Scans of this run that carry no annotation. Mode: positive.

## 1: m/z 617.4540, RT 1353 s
# m/e,Relative intensity
55.0551,58
86.0970,100
186.9767,56
300.2999,46
574.0558,59

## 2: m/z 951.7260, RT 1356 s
# m/e,Relative intensity
67.0550,99
69.0705,95
71.0862,61
79.9385,41
81.0705,84
95.0857,100
107.0857,46
109.1014,73
121.1011,67
180.1402,54
314.0769,51
442.4850,49
662.8214,58
866.2625,61

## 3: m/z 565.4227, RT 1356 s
# m/e,Relative intensity
57.0710,100
67.0552,41
69.0710,34
71.0864,59
81.0705,31
95.0863,54
109.1022,26
128.8288,29
282.2792,94
310.3125,32
316.2743,29
327.8073,30

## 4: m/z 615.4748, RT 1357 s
# m/e,Relative intensity
50.4943,5
57.8281,5
60.3931,6
65.4520,5
71.2756,100
89.0602,11
97.7057,25
98.3188,5
100.2481,5
101.5398,6
151.5062,5
163.5305,6
228.7990,5
264.6640,5
550.2919,6

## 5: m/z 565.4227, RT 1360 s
# m/e,Relative intensity
51.0802,32
57.0708,88
67.0551,47
69.0707,45
71.0864,51
95.0864,65
109.1011,37
195.9669,33
282.2793,99
310.3100,100

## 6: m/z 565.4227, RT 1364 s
# m/e,Relative intensity
57.0706,93
67.0550,60
69.0705,46
71.0864,65
81.0702,38
83.0862,41
85.1016,45
95.0860,86
191.8509,38
225.7388,41
282.2771,100
310.3125,68
339.2688,41
342.2803,42
404.3453,47
469.6812,42
484.3991,38
539.7979,43

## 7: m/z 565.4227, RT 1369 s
# m/e,Relative intensity
57.0707,100
69.0703,41
71.0863,83
95.0859,63
282.2796,69
310.3102,72
322.1121,47
393.8147,43
462.9753,49

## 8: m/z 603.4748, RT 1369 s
# m/e,Relative intensity
52.0645,40
55.0552,100
67.0551,76
69.0706,100
81.0706,82
83.0862,74
93.0706,67
95.0862,95
96.8687,34
97.1016,60
109.1016,90
405.0413,37

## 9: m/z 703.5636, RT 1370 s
# m/e,Relative intensity
81.0704,5
95.0860,5
109.1015,4
133.1011,3
161.1318,4
333.2022,5
334.2083,10
335.2189,100
703.5643,20

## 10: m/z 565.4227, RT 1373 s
# m/e,Relative intensity
57.0417,34
57.0706,84
71.0863,52
81.0707,64
83.0861,56
91.0556,36
95.0859,100
109.1014,79
170.0159,35
248.7483,34
276.7263,32
282.2784,98
307.3531,39
310.3086,48
314.8591,40
354.4271,38
379.8080,40
427.1227,35

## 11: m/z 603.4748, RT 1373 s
# m/e,Relative intensity
55.0551,52
57.0707,45
65.9393,25
67.0549,50
69.0707,100
71.0865,32
81.0705,48
83.0860,43
93.0702,29
95.0857,73
97.1012,25
108.0529,28
109.1015,33
171.0173,30
187.8486,27
319.9575,31
393.3292,29

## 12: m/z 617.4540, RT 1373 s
# m/e,Relative intensity
57.0708,43
86.0970,100
107.9687,43
110.8960,43
112.9842,45
397.1709,41

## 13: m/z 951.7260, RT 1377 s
# m/e,Relative intensity
67.0549,78
69.0342,36
80.0708,34
81.0705,100
83.0860,54
93.0702,37
95.0498,37
95.0862,85
107.0853,37
270.3130,36
332.2986,36

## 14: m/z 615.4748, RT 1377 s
# m/e,Relative intensity
63.9369,45
66.0303,52
89.0604,100
95.0856,71
531.8436,56
612.2542,54

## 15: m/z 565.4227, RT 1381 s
# m/e,Relative intensity
57.0708,75
67.0549,59
69.0706,84
83.0859,59
85.1020,58
95.0857,65
109.1017,53
172.1709,50
282.2774,52
310.3109,100
340.6774,50
430.1362,48

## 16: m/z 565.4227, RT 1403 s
# m/e,Relative intensity
57.0708,88
66.0741,50
71.0863,74
83.0864,59
95.0857,100
103.8625,56
109.1014,61
170.9296,58
190.2443,51
227.1830,54
282.2799,98
310.3100,98
320.9420,56

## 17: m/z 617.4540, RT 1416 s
# m/e,Relative intensity
54.3487,5
54.4941,5
60.3261,6
61.3268,6
68.1349,6
71.2536,100
71.2579,15
85.3247,6
86.0969,11
97.7077,22
103.2909,6
104.5531,5
244.0934,6

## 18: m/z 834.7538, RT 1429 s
# m/e,Relative intensity
67.0549,43
69.0706,42
71.0862,61
81.0705,87
83.0863,43
86.9047,34
91.0579,100
95.0860,45
109.1013,46
121.1015,42
184.0732,63
782.6418,44

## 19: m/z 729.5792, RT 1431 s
# m/e,Relative intensity
53.6544,6
64.5577,6
71.4467,100
74.4863,6
92.6833,7
97.7036,11
97.7096,13
109.1016,7
120.6913,7
125.6658,7
159.7328,7
276.6786,6

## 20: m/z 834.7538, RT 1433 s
# m/e,Relative intensity
67.0548,35
69.0706,54
71.0862,45
78.1013,30
79.0550,39
81.0707,62
91.0579,53
95.0860,56
107.1121,29
121.1012,36
167.9867,26
184.0734,100
485.2997,30
551.2130,34

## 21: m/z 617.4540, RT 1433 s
# m/e,Relative intensity
57.9200,71
76.8866,79
80.0219,77
81.0704,90
86.0970,87
107.9079,73
283.1993,93
284.9452,77
358.9811,78
486.1427,100
570.0977,96

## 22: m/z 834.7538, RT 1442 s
# m/e,Relative intensity
75.9756,31
81.0705,80
91.0580,100
95.0861,80
97.1014,41
109.1018,52
130.0486,32
139.0713,36
167.0550,39
184.0735,94
203.0810,46
279.2665,40

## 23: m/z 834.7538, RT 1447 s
# m/e,Relative intensity
71.0866,42
81.0702,56
91.0579,100
95.0854,53
112.9757,37
184.0732,89
227.1316,41
280.0733,44

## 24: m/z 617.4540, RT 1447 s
# m/e,Relative intensity
86.0972,100
95.0860,63
99.9433,54
163.8294,74
235.7741,62
261.1148,59
488.0186,62

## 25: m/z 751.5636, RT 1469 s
# m/e,Relative intensity
65.9803,79
86.0969,79
147.8308,71
229.7522,79
351.2854,100
414.2391,78
589.6864,83

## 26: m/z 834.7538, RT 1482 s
# m/e,Relative intensity
71.0862,36
113.0615,28
184.0733,100
411.3974,30
743.2666,32

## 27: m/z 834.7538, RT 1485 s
# m/e,Relative intensity
81.0705,34
91.0577,48
175.8334,37
184.0736,100
225.0451,31
261.1660,33
269.8879,32
285.9949,36
550.3393,38
592.8074,35
792.4302,38

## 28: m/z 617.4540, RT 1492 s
# m/e,Relative intensity
71.2471,100
74.3122,5
86.0970,8
89.0602,7
89.4154,7
97.7030,14
97.7093,13

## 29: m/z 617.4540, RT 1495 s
# m/e,Relative intensity
86.0970,100
95.0854,51
123.9418,49
163.8227,47
262.1622,47
318.8434,49
373.2350,57
432.3430,45
483.1400,54

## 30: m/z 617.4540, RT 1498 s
# m/e,Relative intensity
61.2797,5
71.2452,18
71.2495,100
74.5015,7
84.2733,6
89.2089,6
97.7027,11
97.7092,13
99.0649,6
135.4411,6
274.6691,6
395.4642,6
541.5174,7

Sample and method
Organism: Homo sapiens
MS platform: Q Exactive Plus
Study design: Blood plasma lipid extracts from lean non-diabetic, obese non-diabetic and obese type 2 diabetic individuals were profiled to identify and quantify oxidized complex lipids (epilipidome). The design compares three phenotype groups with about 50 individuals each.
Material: blood plasma
Extract: MTBE/methanol
Study: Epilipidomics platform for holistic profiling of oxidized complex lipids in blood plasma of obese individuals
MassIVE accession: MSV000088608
